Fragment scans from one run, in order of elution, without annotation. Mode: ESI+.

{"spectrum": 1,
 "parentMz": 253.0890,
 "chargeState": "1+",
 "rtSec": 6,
 "peak_mz": [59.061,108.927,116.968,126.937,132.963,168.984,195.036],
 "y": [100,24,44,5,6,16,44]}

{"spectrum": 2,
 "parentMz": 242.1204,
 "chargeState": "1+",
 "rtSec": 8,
 "peak_mz": [70.912,98.976,106.065,116.986,139.060,141.044,149.010,154.112,177.044,196.078,214.088,242.120],
 "y": [2,13,35,4,2,2,2,2,2,2,2,100]}

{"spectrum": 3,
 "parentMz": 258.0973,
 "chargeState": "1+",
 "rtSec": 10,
 "peak_mz": [106.065,217.018,258.097],
 "y": [11,100,62]}

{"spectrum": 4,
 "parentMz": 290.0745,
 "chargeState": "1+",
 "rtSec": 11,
 "peak_mz": [51.067,139.923,163.018,265.044,267.058,290.074],
 "y": [5,8,8,12,100,16]}

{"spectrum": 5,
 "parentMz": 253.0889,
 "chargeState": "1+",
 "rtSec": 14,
 "peak_mz": [59.061,108.927,116.968,126.937,132.963,168.984,195.036],
 "y": [100,27,45,4,8,16,52]}

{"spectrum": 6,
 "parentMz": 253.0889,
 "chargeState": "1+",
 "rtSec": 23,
 "peak_mz": [59.061,108.927,116.968,132.963,168.984,195.036],
 "y": [100,23,46,8,15,42]}

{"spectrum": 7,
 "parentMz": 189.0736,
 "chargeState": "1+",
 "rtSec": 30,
 "peak_mz": [83.086,88.022,90.018,106.065,121.029,146.070,149.023,189.073],
 "y": [5,19,9,7,5,5,100,50]}

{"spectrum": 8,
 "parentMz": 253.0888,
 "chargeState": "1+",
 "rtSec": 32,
 "peak_mz": [59.061,92.021,108.927,116.968,132.963,168.984,195.036],
 "y": [100,3,22,40,5,14,47]}

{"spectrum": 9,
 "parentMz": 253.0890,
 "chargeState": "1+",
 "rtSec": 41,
 "peak_mz": [59.061,108.927,116.968,126.937,132.963,168.984,195.036],
 "y": [100,21,43,5,8,18,46]}

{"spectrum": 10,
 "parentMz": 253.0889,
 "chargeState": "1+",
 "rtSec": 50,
 "peak_mz": [59.061,108.927,116.968,126.937,132.963,168.984,195.036],
 "y": [100,22,45,5,7,13,39]}

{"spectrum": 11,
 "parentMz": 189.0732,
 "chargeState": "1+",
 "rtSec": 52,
 "peak_mz": [59.897,67.984,88.022,90.018,93.058,106.066,106.905,119.028,128.107,149.023,167.024,189.073],
 "y": [4,3,8,7,17,7,6,6,4,100,7,55]}

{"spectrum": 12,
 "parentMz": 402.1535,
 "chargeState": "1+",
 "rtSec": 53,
 "peak_mz": [69.046,70.053,70.063,83.061,92.020,105.070,108.081,173.020,216.062,229.095,241.095,257.090,267.074,291.235,331.131,374.147,402.152],
 "y": [4,17,3,14,4,4,3,4,6,4,13,5,13,3,4,100,12]}

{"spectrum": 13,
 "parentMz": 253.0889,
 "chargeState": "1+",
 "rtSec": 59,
 "peak_mz": [59.061,108.927,116.968,126.937,132.963,168.984,195.036],
 "y": [100,22,49,3,7,14,49]}

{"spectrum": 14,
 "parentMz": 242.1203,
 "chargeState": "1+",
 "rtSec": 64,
 "peak_mz": [90.977,98.976,106.065,116.986,140.963,158.011,181.026,196.079,214.089,242.120],
 "y": [2,13,28,4,2,2,2,2,3,100]}

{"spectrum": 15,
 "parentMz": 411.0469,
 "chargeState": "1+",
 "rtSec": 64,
 "peak_mz": [59.061,60.042,92.018,92.023,217.018],
 "y": [29,3,5,10,100]}

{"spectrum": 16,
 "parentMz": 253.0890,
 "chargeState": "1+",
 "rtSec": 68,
 "peak_mz": [59.061,108.927,116.968,132.963,168.984,193.003,195.036],
 "y": [100,22,46,7,14,3,44]}

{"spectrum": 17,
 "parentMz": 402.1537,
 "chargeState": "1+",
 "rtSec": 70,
 "peak_mz": [69.045,70.053,83.061,89.060,92.022,105.070,173.021,200.068,212.068,216.062,219.075,241.094,257.089,262.083,267.075,331.129,374.104,374.147,402.153],
 "y": [3,12,16,4,4,4,10,4,5,11,3,16,4,3,4,5,4,100,15]}

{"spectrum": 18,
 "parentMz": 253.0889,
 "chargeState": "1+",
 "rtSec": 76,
 "peak_mz": [59.061,108.927,116.968,132.963,168.984,195.036],
 "y": [100,23,45,6,16,37]}

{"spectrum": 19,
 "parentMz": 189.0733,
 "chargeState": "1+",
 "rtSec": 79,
 "peak_mz": [70.066,83.086,88.022,90.018,93.058,106.065,119.028,128.107,149.023,167.024,170.180,177.018,189.073],
 "y": [4,4,8,9,5,5,4,4,100,5,4,4,56]}

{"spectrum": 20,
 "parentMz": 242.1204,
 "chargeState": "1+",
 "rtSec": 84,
 "peak_mz": [75.968,80.948,91.033,98.976,106.065,116.986,134.997,140.002,158.013,201.044,242.120],
 "y": [2,2,2,18,42,11,3,2,3,3,100]}

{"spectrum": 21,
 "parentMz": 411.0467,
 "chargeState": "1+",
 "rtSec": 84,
 "peak_mz": [59.061,92.020,217.018],
 "y": [12,12,100]}

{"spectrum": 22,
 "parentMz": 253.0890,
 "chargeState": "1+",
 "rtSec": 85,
 "peak_mz": [59.061,108.927,116.968,132.963,150.956,168.984,193.003,195.036],
 "y": [100,29,51,9,6,24,5,52]}

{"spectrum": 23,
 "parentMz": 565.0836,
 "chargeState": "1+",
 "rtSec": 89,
 "peak_mz": [89.060,116.968,118.984,133.086,184.856,195.036,268.949,310.994,329.007,353.043,371.054,372.056,547.329],
 "y": [16,61,3,6,4,100,7,6,10,3,70,3,5]}

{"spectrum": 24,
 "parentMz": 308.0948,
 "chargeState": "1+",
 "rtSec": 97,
 "peak_mz": [114.066,116.968,195.036,268.106],
 "y": [19,65,100,6]}

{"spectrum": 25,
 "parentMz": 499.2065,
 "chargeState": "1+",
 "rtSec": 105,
 "peak_mz": [254.089,268.105,269.108],
 "y": [21,100,6]}

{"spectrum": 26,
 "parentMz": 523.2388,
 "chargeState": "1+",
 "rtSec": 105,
 "peak_mz": [59.050,89.060,133.086,136.048,410.179,411.183],
 "y": [7,13,4,32,100,7]}

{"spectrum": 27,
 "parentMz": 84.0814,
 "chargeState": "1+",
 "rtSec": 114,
 "peak_mz": [53.003,53.998,54.011,55.019,55.055,56.058,57.975,59.050,67.990,75.084,80.061,84.081],
 "y": [100,6,8,6,52,6,5,7,10,5,5,97]}

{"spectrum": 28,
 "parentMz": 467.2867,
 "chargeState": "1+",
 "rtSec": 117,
 "peak_mz": [57.071,89.060,133.086,181.060,250.118,264.134,282.144,283.147,366.202,367.205,374.243,450.259,451.263],
 "y": [45,13,4,4,7,4,100,6,81,6,12,80,8]}

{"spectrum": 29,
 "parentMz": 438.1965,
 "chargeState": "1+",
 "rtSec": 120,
 "peak_mz": [57.071,209.128,210.131,293.210,294.186,302.186,303.189,376.259,377.262,378.265,438.196],
 "y": [7,3,4,4,4,4,9,15,100,25,23]}

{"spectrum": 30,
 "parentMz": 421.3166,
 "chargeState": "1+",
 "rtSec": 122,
 "peak_mz": [57.071,209.128,292.202,293.185,302.186,376.259,377.262,421.316],
 "y": [4,4,4,6,10,100,11,20]}

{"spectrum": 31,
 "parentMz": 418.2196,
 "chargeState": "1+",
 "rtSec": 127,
 "peak_mz": [91.055,119.086,120.089,121.092,135.080],
 "y": [3,100,69,18,3]}

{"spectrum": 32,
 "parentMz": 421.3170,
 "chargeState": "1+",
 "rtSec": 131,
 "peak_mz": [57.070,292.202,293.185,302.186,376.259,377.262,421.317],
 "y": [3,4,5,10,100,10,18]}

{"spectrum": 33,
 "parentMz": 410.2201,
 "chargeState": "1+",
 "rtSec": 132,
 "peak_mz": [57.071,59.050,159.032,217.018,242.104,243.089,252.090,273.161,309.137,326.162,327.142,336.147,392.209,410.220],
 "y": [18,2,1,15,3,5,2,2,1,11,2,9,1,100]}

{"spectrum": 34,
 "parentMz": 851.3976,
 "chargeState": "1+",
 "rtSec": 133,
 "peak_mz": [59.050,89.060,101.097,103.076,133.086,159.138,437.193,438.197],
 "y": [12,13,3,4,4,4,100,8]}

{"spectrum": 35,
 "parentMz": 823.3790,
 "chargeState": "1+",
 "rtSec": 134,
 "peak_mz": [59.050,89.060,133.086,409.174,437.193,438.197],
 "y": [7,9,4,12,100,11]}

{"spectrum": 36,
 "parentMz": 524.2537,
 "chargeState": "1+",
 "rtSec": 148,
 "peak_mz": [57.071,83.050,117.010,147.021,165.031,175.015,181.026,231.078,275.067,321.030,331.130,377.091,387.193,395.102,433.153,451.164,452.167],
 "y": [3,11,9,3,11,15,3,4,5,4,36,11,15,22,12,100,9]}

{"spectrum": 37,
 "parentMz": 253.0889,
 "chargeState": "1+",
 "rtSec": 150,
 "peak_mz": [59.061,108.927,116.968,126.937,132.963,168.984,193.003,195.036,197.117,210.120],
 "y": [100,24,48,4,7,16,4,46,6,9]}

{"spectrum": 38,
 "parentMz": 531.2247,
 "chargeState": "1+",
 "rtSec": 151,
 "peak_mz": [57.071,59.050,59.061,189.164,268.995,411.190,474.148,475.161,476.166,513.391,531.222],
 "y": [5,32,7,21,7,32,9,100,10,5,12]}

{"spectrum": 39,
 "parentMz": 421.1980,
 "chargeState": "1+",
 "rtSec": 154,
 "peak_mz": [57.071,60.082,85.029,92.021,105.070,119.026,175.016,293.035,302.188,349.096,352.799,376.259,405.160,421.200],
 "y": [1,2,5,4,1,1,2,3,2,10,1,28,7,100]}

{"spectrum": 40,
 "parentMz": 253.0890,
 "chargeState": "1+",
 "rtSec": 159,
 "peak_mz": [59.061,108.927,116.968,126.937,132.963,168.984,195.036,235.133],
 "y": [100,25,49,4,5,15,36,4]}

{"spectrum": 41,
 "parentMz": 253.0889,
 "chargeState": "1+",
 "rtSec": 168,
 "peak_mz": [59.061,108.927,109.102,116.968,132.963,168.984,195.036],
 "y": [100,19,3,43,4,14,43]}

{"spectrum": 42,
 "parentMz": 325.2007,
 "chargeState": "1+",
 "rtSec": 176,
 "peak_mz": [57.071,149.023,149.096,154.023,157.023,173.036,185.018,186.049,214.043,215.047,223.133,224.136,229.099,265.143,283.153],
 "y": [6,15,4,4,3,11,3,11,11,3,100,4,11,15,7]}

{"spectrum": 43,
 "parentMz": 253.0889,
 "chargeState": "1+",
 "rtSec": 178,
 "peak_mz": [59.061,108.927,116.968,126.937,132.963,168.984,195.036,221.117],
 "y": [100,25,52,4,9,15,40,5]}

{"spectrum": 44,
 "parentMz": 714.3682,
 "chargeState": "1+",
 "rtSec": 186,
 "peak_mz": [86.097,125.000,184.073,520.340],
 "y": [14,7,100,23]}

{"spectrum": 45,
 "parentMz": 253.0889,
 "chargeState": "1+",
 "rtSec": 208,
 "peak_mz": [59.061,108.927,116.968,126.937,132.963,168.984,195.036],
 "y": [100,21,48,5,7,12,39]}

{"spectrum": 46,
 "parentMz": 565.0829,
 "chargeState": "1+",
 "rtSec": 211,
 "peak_mz": [89.060,116.968,118.984,133.086,192.898,195.036,268.949,310.995,329.007,353.043,371.054,372.057],
 "y": [12,56,4,4,3,100,6,6,8,3,71,3]}

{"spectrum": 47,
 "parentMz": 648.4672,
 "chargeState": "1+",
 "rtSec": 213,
 "peak_mz": [57.071,59.050,59.061,71.086,73.029,85.102,87.045,89.060,93.070,103.076,104.107,115.123,116.969,121.065,133.086,147.080,165.091,177.112,230.861,261.222,305.247,631.436,648.466],
 "y": [16,31,4,23,9,22,20,100,5,9,39,4,5,17,41,7,5,9,5,8,18,30,60]}

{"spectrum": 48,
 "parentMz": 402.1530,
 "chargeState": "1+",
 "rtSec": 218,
 "peak_mz": [69.045,70.053,83.061,84.069,85.029,92.018,92.023,159.041,173.020,183.231,198.053,200.069,212.068,216.063,241.093,262.083,267.075,331.131,359.135,374.147,375.149,377.804,402.156],
 "y": [3,15,5,4,5,3,5,3,7,3,4,4,14,5,20,4,3,4,4,100,5,3,9]}

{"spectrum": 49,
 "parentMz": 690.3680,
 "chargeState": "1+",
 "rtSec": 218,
 "peak_mz": [86.097,125.000,184.073,496.339],
 "y": [12,6,100,27]}

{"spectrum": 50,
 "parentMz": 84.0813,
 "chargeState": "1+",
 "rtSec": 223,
 "peak_mz": [53.003,53.998,54.011,55.019,55.055,67.990,69.903,84.081],
 "y": [100,4,5,5,64,7,4,63]}

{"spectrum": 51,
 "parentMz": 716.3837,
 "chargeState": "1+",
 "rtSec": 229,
 "peak_mz": [86.097,125.000,184.073,522.355],
 "y": [14,7,100,26]}

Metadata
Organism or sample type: Homo sapiens
Instrument: Q-Exactive MS
Study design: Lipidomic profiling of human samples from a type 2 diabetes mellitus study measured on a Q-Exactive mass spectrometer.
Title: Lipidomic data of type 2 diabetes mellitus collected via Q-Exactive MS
